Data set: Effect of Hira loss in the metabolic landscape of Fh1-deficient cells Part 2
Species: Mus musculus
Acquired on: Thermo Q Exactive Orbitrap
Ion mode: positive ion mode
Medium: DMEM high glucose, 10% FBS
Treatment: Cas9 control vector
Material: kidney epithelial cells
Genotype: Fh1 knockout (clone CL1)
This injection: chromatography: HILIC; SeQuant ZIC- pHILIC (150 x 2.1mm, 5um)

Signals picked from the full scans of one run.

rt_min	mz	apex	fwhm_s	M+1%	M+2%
7.21	212.074	1.7e5	24	-	-
7.21	125.107	1.3e5	74	-	-
7.23	212.125	3.1e5	14	-	-
7.23	212.057	1.2e5	15	-	-
7.25	261.121	2.5e5	49	-	-
7.25	172.097	2.1e5	70	-	-
7.27	244.129	5.5e5	50	14	-
7.27	257.149	4.0e5	191	-	-
7.27	212.061	3.1e5	28	-	-
7.27	174.033	2.7e5	39	-	-
7.27	212.178	2.5e5	35	-	-
7.27	200.172	1.5e5	64	-	-
7.29	137.079	1.1e6	10	-	-
7.29	98.984	6.0e5	26	-	-
7.29	503.123	1.7e5	25	-	-
7.29	147.076	1.7e5	58	-	-
7.29	136.112	1.5e5	88	-	-
7.29	329.159	1.4e5	33	-	-
7.29	268.154	1.2e5	20	-	-
7.29	399.600	1.1e5	11	-	-
7.32	212.081	3.8e5	25	-	-
7.32	212.065	3.3e5	41	-	-
7.32	212.008	2.5e5	10	-	-
7.32	334.172	2.3e5	19	-	-
7.34	275.103	2.6e5	33	-	-
7.34	354.036	1.9e5	22	-	-
7.34	99.055	1.6e5	72	-	-
7.34	277.199	1.1e5	52	-	-
7.36	212.106	9.1e5	56	-	-
7.36	393.169	8.4e5	28	-	-
7.36	215.094	4.3e5	55	-	-
7.36	212.181	2.4e5	8	-	-
7.36	174.992	2.2e5	83	-	-
7.36	216.066	1.8e5	47	-	-
7.36	415.150	1.1e5	17	-	-
7.36	297.159	1.1e5	8	-	-
7.38	193.095	9.8e5	38	12	-
7.38	203.103	6.1e5	62	-	-
7.38	88.076	5.1e5	10	-	-
7.38	212.078	2.7e5	25	-	-
7.38	209.069	1.9e5	33	-	-
7.40	203.053	1.2e6	21	8	-
7.40	212.084	1.0e6	54	-	-
7.40	213.094	6.8e5	55	-	-
7.40	347.170	3.5e5	49	-	-
7.40	213.121	2.3e5	55	-	-
7.40	163.060	2.1e5	15	-	-
7.40	287.148	1.6e5	20	-	-
7.40	322.185	1.2e5	8	-	-
7.40	198.112	1.2e5	13	-	-
7.40	421.200	1.2e5	16	-	-
7.42	250.051	1.2e6	30	-	-
7.42	91.054	5.5e5	10	-	-
7.42	276.196	4.7e5	73	-	-
7.42	420.212	4.5e5	22	23	-
7.42	88.112	2.6e5	20	-	-
7.42	191.110	1.9e5	50	-	-
7.42	394.172	1.5e5	21	-	-
7.44	79.021	1.1e6	40	-	-
7.44	198.097	4.7e5	21	-	-
7.44	85.028	2.5e5	21	-	-
7.44	212.011	2.3e5	40	-	-
7.44	194.045	1.6e5	8	-	-
7.44	305.159	1.4e5	6	-	-
7.44	495.091	1.3e5	16	-	-
7.44	176.092	1.1e5	23	-	-
7.46	180.087	1.2e6	23	9	-
7.46	118.065	7.5e5	14	-	-
7.46	127.039	3.8e5	24	-	-
7.46	204.087	3.1e5	22	-	-
7.46	256.165	2.2e5	53	-	-
7.46	401.247	1.8e5	57	-	-
7.46	162.076	1.5e5	6	-	-
7.46	361.222	1.5e5	15	-	-
7.46	438.378	1.3e5	10	-	-
7.46	126.091	1.3e5	25	-	-
7.46	165.113	1.2e5	9	-	-
7.46	468.389	1.1e5	9	-	-
7.48	182.056	3.2e5	9	-	-
7.48	182.066	2.1e5	16	-	-
7.48	162.119	2.0e5	12	-	-
7.48	182.109	1.9e5	26	-	-
7.48	212.131	1.7e5	12	-	-
7.48	385.137	1.4e5	24	-	-
7.48	253.179	1.3e5	47	-	-
7.48	244.118	1.3e5	15	-	-
7.48	182.047	1.1e5	10	-	-
7.48	190.050	1.1e5	64	-	-
7.48	318.154	1.1e5	10	-	-
7.48	109.101	1.1e5	18	-	-
7.50	182.069	3.4e5	28	-	-
7.50	365.207	3.4e5	51	15	-
7.50	248.124	3.0e5	39	-	-
7.50	193.133	2.8e5	59	-	-
7.50	404.236	2.6e5	92	-	-
7.50	212.112	2.3e5	14	-	-
7.50	154.086	1.6e5	15	-	-
7.50	422.184	1.6e5	11	-	-
7.50	115.075	1.5e5	10	-	-
7.50	188.070	1.3e5	24	-	-
7.50	433.284	1.3e5	6	-	-
7.50	270.148	1.2e5	9	-	-
7.50	215.102	1.1e5	17	-	-
7.50	251.054	1.1e5	8	-	-
7.52	91.054	9.1e5	9	-	-
7.52	145.049	5.9e5	20	-	-
7.52	437.133	3.6e5	25	-	-
7.52	363.155	2.6e5	25	-	-
7.52	183.101	1.9e5	19	-	-
7.52	165.061	1.8e5	21	-	-
7.52	162.105	1.8e5	19	-	-
7.52	148.043	1.6e5	18	-	-
7.52	97.028	1.4e5	10	-	-
7.54	182.106	5.5e5	10	-	-
7.54	212.126	4.0e5	14	-	-
7.54	182.012	2.3e5	18	-	-
7.54	369.213	2.0e5	9	-	-
7.54	167.059	1.8e5	23	-	-
7.54	168.069	1.6e5	40	-	-
7.54	353.207	1.3e5	48	-	-
7.54	172.110	1.3e5	10	-	-
7.54	136.092	1.2e5	14	-	-
7.57	182.072	9.7e5	17	-	-
7.57	184.085	8.0e5	26	-	-
7.57	121.065	7.5e5	28	-	-
7.57	212.103	5.8e5	49	-	-
7.57	164.071	4.3e5	29	-	-
7.57	120.052	4.3e5	21	-	-
7.57	182.054	3.0e5	17	-	-
7.57	109.065	2.0e5	25	-	-
7.57	259.154	1.6e5	10	-	-
7.57	239.149	1.6e5	62	-	-
7.57	221.138	1.5e5	11	-	-
7.57	424.363	1.1e5	14	-	-
7.57	229.118	1.1e5	14	-	-
7.57	156.076	1.1e5	8	-	-
7.59	182.088	7.4e5	30	-	-
7.59	240.142	5.9e5	63	-	-
7.59	161.092	2.9e5	21	-	-
7.59	246.133	1.9e5	28	-	-
7.59	187.108	1.2e5	8	-	-
7.59	177.102	1.2e5	20	-	-
7.61	118.065	1.2e6	12	-	-
7.61	137.060	3.7e5	29	-	-
7.61	148.097	1.9e5	21	-	-
7.61	137.073	1.3e5	9	-	-
7.61	304.299	1.1e5	12	-	-
7.63	204.063	7.9e5	26	8	-
7.63	212.109	3.6e5	54	-	-
7.63	158.081	3.3e5	48	-	-
7.63	150.055	2.3e5	6	-	-
7.63	160.076	1.9e5	11	-	-
7.63	134.060	1.9e5	8	-	-
7.63	180.102	1.3e5	14	-	-
7.63	245.149	1.3e5	12	-	-
7.63	254.994	1.1e5	10	-	-
7.65	160.133	8.5e5	25	-	-
7.65	183.079	7.5e5	30	-	-
7.65	103.054	2.7e5	19	-	-
7.65	212.125	2.6e5	18	-	-
7.65	165.062	2.3e5	10	-	-
7.65	107.049	2.2e5	14	-	-
7.65	136.081	2.2e5	29	-	-
7.65	108.081	1.3e5	16	-	-
7.65	210.170	1.2e5	19	-	-
7.65	288.225	1.1e5	29	-	-
7.67	182.075	1.1e6	18	-	-
7.67	212.081	3.9e5	30	-	-
7.67	206.081	3.9e5	31	-	-
7.67	182.149	3.3e5	6	-	-
7.67	182.058	3.0e5	15	-	-
7.67	429.101	2.1e5	18	-	-
7.67	142.948	2.1e5	25	-	-
7.67	182.051	1.6e5	16	-	-
7.67	394.352	1.4e5	9	-	-
7.67	92.058	1.4e5	9	-	-
7.67	260.058	1.1e5	8	-	-
7.69	88.076	3.2e5	5	-	-
7.69	120.065	2.6e5	48	-	-
7.69	165.048	1.8e5	18	-	-
7.69	136.070	1.8e5	14	-	-
7.69	182.062	1.6e5	25	-	-
7.69	438.379	1.6e5	5	-	-
7.69	610.183	1.5e5	5	-	-
7.71	95.049	7.9e5	29	-	-
7.71	136.079	4.9e5	5	-	-
7.71	182.104	2.9e5	11	-	-
7.71	408.209	2.6e5	84	-	-
7.71	224.111	2.5e5	25	-	-
7.71	482.405	2.2e5	6	-	-
7.71	136.082	1.9e5	14	-	-
7.71	119.068	1.4e5	15	-	-
7.71	262.144	1.1e5	57	-	-
7.73	148.047	5.4e5	29	-	-
7.73	308.091	3.6e5	41	-	-
7.73	182.112	2.5e5	9	-	-
7.73	212.136	1.9e5	10	-	-
7.73	182.096	1.6e5	26	-	-
7.73	526.431	1.3e5	13	-	-
7.75	184.073	2.4e5	13	-	-
7.75	138.066	1.5e5	9	-	-
7.75	346.004	1.1e5	9	-	-
7.77	150.058	2.0e5	6	-	-
7.77	224.059	1.1e5	10	-	-
7.77	214.253	1.1e5	5	-	-
7.82	215.076	1.4e5	51	-	-
7.82	405.190	1.1e5	18	-	-
7.84	114.091	7.7e5	6	-	-
7.84	87.044	3.6e5	14	-	-
7.84	714.566	1.4e5	9	-	-
7.86	182.015	1.1e5	8	-	-
7.88	79.229	3.1e5	16	-	-
7.90	158.154	2.7e5	82	-	-
7.90	212.058	1.2e5	9	-	-
7.92	114.091	8.4e5	5	-	-
7.92	144.102	3.5e5	23	-	-
7.94	212.078	1.5e5	23	-	-
7.96	103.131	1.4e5	15	-	-
8.03	178.123	1.1e5	18	-	-
8.05	220.118	1.1e5	11	-	-
8.07	104.071	7.9e5	19	-	-
8.07	449.048	1.4e5	24	-	-
8.09	79.229	4.6e5	16	-	-
8.09	708.073	1.4e5	25	-	-
8.09	659.063	1.1e5	5	-	-
8.13	98.984	3.8e5	11	-	-
8.13	232.043	1.3e5	24	-	-
8.13	343.234	1.2e5	14	-	-
8.15	79.007	4.0e5	29	-	-
8.15	79.451	3.7e5	21	-	-
8.15	421.549	1.2e5	14	-	-
8.17	526.556	1.3e5	16	-	-
8.19	452.045	1.9e5	31	-	-
8.19	470.558	1.7e5	10	-	-
8.19	337.051	1.3e5	19	-	-
8.22	339.048	2.7e5	25	-	-
8.22	289.040	2.7e5	34	-	-
8.22	711.569	1.4e5	11	-	-
8.24	342.044	1.0e6	35	-	-
8.24	662.060	6.6e5	40	-	-
8.24	556.054	6.4e5	29	30	24
8.24	344.042	2.3e5	31	-	-
8.24	397.044	2.0e5	35	-	-
8.24	871.077	1.6e5	14	-	-
8.24	341.044	1.6e5	33	-	-
8.24	392.051	1.6e5	24	-	-
8.24	525.558	1.3e5	26	-	-
8.26	393.050	1.1e6	36	-	-
8.26	495.063	1.0e6	36	-	-
8.26	450.047	8.3e5	39	-	-
8.26	603.066	6.2e5	39	42	-
8.26	656.069	4.8e5	38	-	-
8.26	664.057	3.4e5	34	-	-
8.26	498.056	2.4e5	28	-	-
8.26	553.558	1.5e5	23	-	-
8.26	716.561	1.1e5	8	-	-
8.26	741.564	1.1e5	11	-	-
8.28	551.061	1.1e6	26	-	-
8.28	609.057	7.2e5	30	17	44
8.28	505.048	4.9e5	39	-	-
8.28	445.054	4.2e5	29	-	-
8.28	447.051	3.8e5	30	-	-
8.28	79.006	3.3e5	34	-	-
8.28	472.555	3.0e5	15	-	-
8.28	471.557	2.6e5	20	-	-
8.28	78.785	1.9e5	31	-	-
8.28	714.564	1.9e5	23	-	-
8.28	502.050	1.9e5	20	-	-
8.28	474.552	1.8e5	11	-	-
8.28	199.107	1.5e5	41	-	-
8.28	79.671	1.4e5	29	-	-
8.28	548.066	1.4e5	25	-	-
8.28	666.054	1.4e5	30	-	-
8.28	654.071	1.3e5	31	-	-
8.28	507.045	1.3e5	23	-	-
8.30	391.053	1.1e6	39	-	-
8.30	442.059	1.1e6	36	12	-
8.30	287.044	8.0e5	34	-	-
8.30	179.040	7.8e5	35	4	33
8.30	177.043	7.5e5	36	-	-
8.30	79.229	6.0e5	15	-	-
8.30	395.047	6.0e5	36	-	-
8.30	389.056	5.1e5	36	-	-
8.30	79.007	4.6e5	11	-	-
8.30	79.451	4.3e5	11	-	-
8.30	79.228	4.1e5	11	-	-
8.30	874.072	3.0e5	20	83	85
8.30	79.449	2.9e5	11	-	-
8.30	873.074	2.9e5	19	-	-
8.30	418.553	2.8e5	29	-	-
8.30	419.552	2.5e5	25	-	-
8.30	473.554	2.1e5	18	-	-
8.30	79.673	2.1e5	34	-	-
8.30	364.551	2.0e5	13	-	-
8.30	712.566	1.6e5	24	-	-
8.30	713.565	1.6e5	21	-	-
8.30	366.548	1.5e5	15	-	-
8.30	416.555	1.4e5	9	-	-
8.30	230.046	1.4e5	24	-	-
8.30	554.556	1.3e5	14	-	-
8.30	78.784	1.3e5	26	-	-
8.30	552.559	1.1e5	24	-	-
8.30	313.545	1.1e5	18	-	-
8.30	311.548	1.1e5	9	-	-
8.32	605.063	1.2e6	36	41	106
8.32	721.054	1.1e6	40	-	-
8.32	660.063	9.0e5	38	15	-
8.32	658.066	8.0e5	34	-	-
8.32	555.055	7.9e5	25	-	-
8.32	550.063	7.4e5	28	-	-
8.32	283.049	7.3e5	33	-	-
8.32	723.051	3.0e5	36	-	-
8.32	872.077	2.7e5	21	-	-
8.32	500.054	2.3e5	39	-	-
8.32	417.555	2.3e5	30	-	-
8.32	549.064	2.1e5	18	-	-
8.32	420.550	2.1e5	23	-	-
8.32	365.550	1.9e5	29	-	-
8.32	601.068	1.8e5	29	-	-
8.32	711.134	1.2e5	25	-	-
8.32	551.561	1.2e5	8	-	-
8.32	555.554	1.2e5	9	-	-
8.32	715.128	1.2e5	28	-	-
8.34	739.567	1.3e5	23	-	-
8.36	88.076	2.5e5	8	-	-
8.38	129.055	5.4e5	24	-	-
8.38	165.076	3.8e5	25	-	-
8.38	130.050	3.5e5	78	-	-
8.38	147.065	3.0e5	25	-	-
8.38	111.044	2.2e5	23	-	-
8.38	200.113	1.7e5	8	-	-
8.38	184.089	1.5e5	21	-	-
8.38	144.065	1.2e5	33	-	-
8.38	159.076	1.1e5	8	-	-
8.40	212.062	2.2e5	18	-	-
8.40	243.109	2.0e5	8	-	-
8.40	177.087	1.8e5	6	-	-
8.42	79.021	1.0e6	45	-	-
8.42	147.022	6.6e5	7	-	-
8.42	383.217	4.2e5	76	20	-
8.42	131.081	3.6e5	14	-	-
8.42	193.134	2.3e5	59	-	-
8.42	365.207	1.9e5	55	34	-
8.42	183.043	1.8e5	10	-	-
8.42	256.165	1.7e5	56	-	-
8.42	134.081	1.3e5	7	-	-
8.42	114.055	1.2e5	7	-	-
8.42	246.095	1.1e5	4	-	-
8.44	151.053	7.2e5	13	-	-
8.44	98.984	5.1e5	14	-	-
8.44	313.175	3.4e5	58	-	-
8.44	292.035	2.9e5	21	-	-
8.44	306.129	2.4e5	11	-	-
8.44	347.170	2.2e5	53	-	-
8.44	212.074	1.3e5	14	-	-
8.44	146.027	1.2e5	40	-	-
8.44	198.089	1.2e5	11	-	-
8.44	294.032	1.1e5	8	-	-
8.47	88.076	4.4e5	6	-	-
8.47	274.187	3.8e5	25	-	-
8.47	416.156	2.4e5	10	-	-
8.47	239.149	1.3e5	51	-	-
8.47	441.201	1.1e5	10	-	-
8.49	149.027	1.9e5	14	-	-
8.49	170.092	1.6e5	20	-	-
8.49	422.184	1.3e5	13	-	-
8.51	114.091	9.6e5	35	-	-
8.51	123.055	2.8e5	59	-	-
8.51	386.195	2.6e5	11	-	-
8.51	188.035	2.2e5	13	-	-
8.51	270.148	1.9e5	10	-	-
8.51	129.102	1.1e5	16	-	-
8.53	148.097	7.0e5	15	-	-
8.53	197.089	5.5e5	13	-	-
8.53	401.195	4.3e5	49	18	-
8.53	328.153	4.2e5	10	32	-
8.53	249.108	2.7e5	11	-	-
8.53	377.141	2.4e5	9	-	-
8.53	112.076	2.0e5	16	-	-
8.53	322.154	1.4e5	34	-	-
8.53	359.203	1.3e5	14	-	-
8.53	118.063	1.3e5	14	-	-
8.53	408.177	1.2e5	10	-	-
8.55	400.244	6.3e5	74	28	-
8.55	98.984	5.7e5	6	-	-
8.55	88.076	4.7e5	5	-	-
8.55	230.113	3.6e5	16	-	-
8.55	130.086	2.6e5	28	-	-
8.55	100.039	1.8e5	19	-	-
8.55	318.129	1.6e5	13	-	-
8.55	76.039	1.4e5	16	-	-
8.55	280.165	1.3e5	35	-	-
8.57	132.065	5.5e5	19	-	-
8.57	276.196	4.8e5	48	25	-
8.57	86.060	4.1e5	14	-	-
8.57	298.096	3.8e5	70	-	-
8.57	404.236	2.6e5	70	16	-
8.57	332.185	2.4e5	53	-	-
8.57	163.071	1.6e5	15	-	-
8.57	225.123	1.1e5	50	-	-
